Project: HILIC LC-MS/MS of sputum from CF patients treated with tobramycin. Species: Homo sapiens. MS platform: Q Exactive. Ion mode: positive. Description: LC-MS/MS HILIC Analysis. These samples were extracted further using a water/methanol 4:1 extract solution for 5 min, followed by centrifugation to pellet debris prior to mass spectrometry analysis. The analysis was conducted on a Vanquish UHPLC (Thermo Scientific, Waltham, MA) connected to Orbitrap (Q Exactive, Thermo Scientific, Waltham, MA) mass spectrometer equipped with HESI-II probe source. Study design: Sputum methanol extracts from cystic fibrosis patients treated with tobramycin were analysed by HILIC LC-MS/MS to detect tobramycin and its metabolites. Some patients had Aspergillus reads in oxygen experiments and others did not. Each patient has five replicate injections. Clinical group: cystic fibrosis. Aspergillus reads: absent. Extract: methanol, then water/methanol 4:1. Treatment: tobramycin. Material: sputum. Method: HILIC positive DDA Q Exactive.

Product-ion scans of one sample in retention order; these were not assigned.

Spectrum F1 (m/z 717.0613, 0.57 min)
[
(88.064 7),
(90.061 6),
(177.044 39),
(179.041 100),
(181.038 54),
(183.034 7),
(232.043 7),
(234.040 7),
(283.050 9),
(285.046 57),
(287.044 88),
(288.041 2),
(289.041 45),
(291.038 6),
(338.050 20),
(340.048 47),
(342.045 37),
(344.042 8)
]

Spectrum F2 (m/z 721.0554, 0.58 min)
[
(83.962 6),
(88.064 8),
(88.944 5),
(179.041 75),
(181.038 100),
(183.035 38),
(285.047 6),
(287.044 87),
(289.040 93),
(291.038 42),
(340.046 12),
(342.045 42),
(344.042 38),
(641.953 7)
]

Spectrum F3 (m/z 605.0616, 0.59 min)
[
(88.064 8),
(93.970 5),
(174.020 6),
(177.044 73),
(179.040 85),
(181.037 9),
(283.048 50),
(285.047 89),
(287.043 35),
(336.053 33),
(338.049 100),
(340.048 31),
(342.045 9),
(438.672 6)
]

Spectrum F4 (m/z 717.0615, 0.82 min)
[
(88.064 9),
(90.061 8),
(177.044 37),
(179.041 100),
(181.038 61),
(183.034 7),
(183.997 3),
(232.044 4),
(234.041 8),
(283.049 11),
(285.047 62),
(287.044 96),
(289.041 40),
(291.037 4),
(338.049 24),
(340.048 52),
(342.045 38),
(344.041 10)
]

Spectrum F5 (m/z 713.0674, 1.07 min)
[
(88.064 13),
(90.061 3),
(177.044 76),
(179.041 96),
(181.037 23),
(226.148 2),
(230.047 4),
(232.044 10),
(234.041 2),
(283.050 43),
(285.046 100),
(286.045 2),
(287.044 53),
(289.041 7),
(336.053 14),
(338.050 55),
(340.047 39),
(342.043 6)
]

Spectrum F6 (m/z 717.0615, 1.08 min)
[
(88.064 13),
(177.044 37),
(179.041 100),
(181.038 51),
(183.035 6),
(232.044 4),
(283.052 5),
(285.047 52),
(287.044 87),
(289.040 42),
(291.038 7),
(338.051 15),
(340.047 42),
(342.044 34),
(344.042 6),
(375.244 4),
(633.777 4)
]

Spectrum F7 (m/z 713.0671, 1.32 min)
[
(88.064 11),
(90.061 5),
(177.044 79),
(179.041 93),
(181.038 19),
(230.047 6),
(232.043 9),
(283.050 43),
(285.047 100),
(286.044 1),
(287.044 58),
(289.041 7),
(336.053 13),
(338.050 51),
(339.045 1),
(340.047 42),
(342.045 7),
(447.344 3)
]

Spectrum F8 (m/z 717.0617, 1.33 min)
[
(88.064 11),
(90.061 7),
(177.044 36),
(179.041 86),
(181.037 50),
(183.035 7),
(232.044 3),
(234.041 7),
(283.052 10),
(285.046 58),
(287.044 100),
(289.041 43),
(290.003 3),
(291.037 3),
(338.050 22),
(340.047 46),
(342.044 35),
(344.042 8)
]

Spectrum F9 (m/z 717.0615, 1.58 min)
[
(88.064 13),
(90.061 8),
(177.044 43),
(179.041 100),
(181.038 57),
(183.034 7),
(232.044 6),
(234.040 9),
(283.049 11),
(285.047 69),
(287.044 99),
(288.044 2),
(289.041 51),
(291.038 5),
(338.050 19),
(340.048 46),
(342.045 42),
(344.040 9)
]

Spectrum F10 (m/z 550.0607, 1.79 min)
[
(83.020 13),
(88.931 16),
(119.086 33),
(130.916 14),
(177.044 100),
(179.041 34),
(186.189 17),
(283.050 35),
(285.046 26),
(338.047 25)
]

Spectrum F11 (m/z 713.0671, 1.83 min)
[
(88.064 12),
(90.061 4),
(105.090 2),
(177.044 88),
(179.041 99),
(181.038 20),
(194.070 3),
(196.066 4),
(230.046 5),
(232.044 9),
(283.050 41),
(285.047 100),
(287.044 55),
(289.040 7),
(336.053 17),
(338.050 51),
(340.047 44),
(342.045 8)
]

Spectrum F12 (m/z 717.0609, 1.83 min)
[
(88.064 11),
(90.060 8),
(177.044 41),
(179.041 100),
(181.038 61),
(183.035 8),
(196.066 2),
(232.043 7),
(234.041 6),
(283.050 9),
(285.047 65),
(287.043 92),
(289.041 50),
(291.038 9),
(338.050 20),
(340.048 49),
(342.045 35),
(344.041 9)
]

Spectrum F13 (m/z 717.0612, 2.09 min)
[
(88.064 11),
(90.061 7),
(177.044 35),
(179.041 100),
(181.038 57),
(183.035 7),
(232.044 9),
(234.040 7),
(283.050 8),
(285.047 57),
(287.044 93),
(289.041 47),
(291.038 4),
(338.050 20),
(340.047 50),
(342.045 41),
(344.042 10),
(447.348 3)
]

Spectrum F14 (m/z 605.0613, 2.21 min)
[
(81.972 5),
(87.032 4),
(88.064 10),
(176.167 5),
(177.043 100),
(179.041 68),
(181.037 10),
(193.166 5),
(230.048 8),
(283.050 53),
(285.047 83),
(287.044 33),
(336.052 19),
(338.049 71),
(340.048 37),
(393.053 6),
(444.060 7),
(471.201 6)
]

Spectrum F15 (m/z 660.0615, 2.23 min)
[
(79.076 5),
(88.064 11),
(155.061 5),
(177.044 59),
(179.041 100),
(181.038 19),
(201.814 4),
(278.057 5),
(283.049 27),
(285.047 63),
(287.043 52),
(338.048 38),
(340.048 40),
(425.854 5),
(466.847 5)
]

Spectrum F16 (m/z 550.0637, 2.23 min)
[
(88.064 10),
(177.044 100),
(179.040 60),
(283.049 45),
(285.046 50),
(336.053 32),
(338.052 49),
(340.048 9),
(375.207 9)
]

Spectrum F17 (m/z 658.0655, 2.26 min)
[
(78.018 5),
(88.064 6),
(152.135 5),
(177.043 100),
(179.040 72),
(227.202 9),
(230.047 6),
(232.043 6),
(239.812 5),
(283.049 50),
(285.047 86),
(287.044 24),
(322.274 6),
(336.051 8),
(338.050 39),
(340.047 26),
(361.384 6),
(378.096 6)
]

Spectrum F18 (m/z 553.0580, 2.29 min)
[
(85.963 5),
(88.064 7),
(177.044 73),
(179.041 100),
(181.038 35),
(232.043 5),
(283.050 24),
(285.046 60),
(287.044 47),
(289.042 8),
(336.053 7),
(338.050 35),
(340.046 31),
(342.045 8),
(398.419 5),
(524.001 5)
]

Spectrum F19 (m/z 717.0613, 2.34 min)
[
(88.064 8),
(90.061 7),
(177.043 34),
(179.041 100),
(181.038 53),
(183.035 6),
(196.067 3),
(232.044 6),
(234.041 5),
(283.050 10),
(285.047 55),
(287.044 84),
(289.041 43),
(291.037 7),
(338.050 18),
(340.048 48),
(342.044 40),
(344.042 9)
]

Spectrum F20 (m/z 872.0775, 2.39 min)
[
(177.043 64),
(179.040 50),
(181.037 9),
(283.049 47),
(285.046 74),
(287.044 32),
(336.054 35),
(337.053 16),
(338.050 100),
(339.049 30),
(340.048 62),
(389.056 17),
(391.054 46),
(392.051 15),
(393.051 33),
(444.056 16),
(446.053 23),
(711.064 14)
]

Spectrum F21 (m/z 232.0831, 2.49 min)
[
(145.889 5),
(189.064 5),
(190.073 52),
(191.076 7),
(232.083 100)
]

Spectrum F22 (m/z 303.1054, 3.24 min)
[
(84.073 1),
(91.054 11),
(152.057 100),
(153.060 3),
(212.237 7),
(263.906 1)
]

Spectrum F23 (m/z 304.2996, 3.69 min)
[
(80.906 3),
(91.054 50),
(92.058 3),
(97.869 3),
(144.930 3),
(212.238 30),
(213.240 5),
(231.777 3),
(256.263 22),
(257.266 3),
(304.303 100)
]

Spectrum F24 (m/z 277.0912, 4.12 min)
[
(76.025 3),
(132.007 30),
(132.991 15),
(150.018 4),
(156.007 15),
(173.033 100),
(174.017 4),
(174.032 5),
(191.044 46),
(202.823 5),
(213.924 7),
(219.039 21)
]

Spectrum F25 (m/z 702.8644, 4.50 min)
[
(90.977 35),
(158.964 51),
(176.066 15),
(226.952 100),
(227.955 4),
(294.939 6),
(362.928 21),
(430.916 5),
(482.218 3),
(555.429 1)
]

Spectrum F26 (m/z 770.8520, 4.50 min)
[
(90.977 34),
(98.036 1),
(158.964 58),
(159.968 2),
(176.066 19),
(226.952 100),
(227.955 2),
(294.939 3),
(329.141 2),
(362.926 22),
(363.931 2),
(430.912 11),
(482.218 2)
]

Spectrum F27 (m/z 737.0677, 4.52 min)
[
(90.977 4),
(158.964 8),
(176.066 100),
(177.069 7),
(226.952 13),
(300.357 2),
(306.006 3),
(312.040 9),
(329.142 27),
(330.144 3),
(397.130 43),
(397.178 3),
(398.134 9),
(529.471 2),
(562.462 2)
]

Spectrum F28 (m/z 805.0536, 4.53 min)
[
(90.977 9),
(158.964 10),
(176.066 100),
(177.069 9),
(226.952 13),
(227.983 2),
(312.039 11),
(315.911 2),
(329.142 14),
(397.130 34),
(398.132 4),
(423.987 2)
]

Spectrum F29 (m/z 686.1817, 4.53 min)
[
(105.853 3),
(111.123 3),
(162.031 3),
(176.066 100),
(177.071 3),
(194.023 5),
(205.208 3),
(226.746 3),
(329.142 15),
(330.146 4),
(354.151 3),
(387.848 3),
(397.129 12),
(482.219 18),
(483.224 4),
(516.673 3),
(617.694 3)
]

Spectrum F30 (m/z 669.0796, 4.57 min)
[
(115.860 3),
(136.045 3),
(176.066 100),
(177.070 4),
(192.040 3),
(194.022 21),
(312.040 3),
(329.143 15),
(329.997 11),
(330.146 4),
(397.129 26),
(398.130 7),
(409.455 3)
]

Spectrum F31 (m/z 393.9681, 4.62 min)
[
(115.899 6),
(117.143 5),
(122.924 62),
(190.913 10),
(225.970 68),
(226.972 9),
(242.019 31),
(257.993 100),
(258.996 11),
(279.971 5),
(355.959 6)
]

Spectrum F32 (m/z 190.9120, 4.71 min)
[
(102.055 7),
(104.053 55),
(111.966 4),
(122.924 100),
(133.032 58),
(133.065 5),
(150.059 47)
]

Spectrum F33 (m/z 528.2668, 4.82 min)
[
(86.097 21),
(97.913 2),
(199.108 10),
(217.119 100),
(218.122 8)
]

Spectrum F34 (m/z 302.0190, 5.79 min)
[
(97.076 4),
(99.092 9),
(111.091 5),
(112.099 100),
(113.103 3),
(114.935 3),
(114.972 3),
(116.951 5),
(130.967 3),
(132.946 4),
(132.981 3),
(157.006 4),
(162.009 4),
(172.029 9),
(186.045 8),
(217.027 20),
(229.998 4),
(302.019 14)
]

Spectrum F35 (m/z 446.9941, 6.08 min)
[
(97.911 5),
(149.855 5),
(212.956 7),
(233.042 26),
(261.039 11),
(276.319 6),
(305.027 29),
(349.018 100),
(350.022 10)
]

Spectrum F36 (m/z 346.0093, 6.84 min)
[
(88.992 5),
(112.099 100),
(120.848 7),
(130.967 7),
(158.842 6),
(171.993 7),
(172.029 10),
(174.009 8),
(217.027 26),
(302.019 51),
(346.010 9)
]
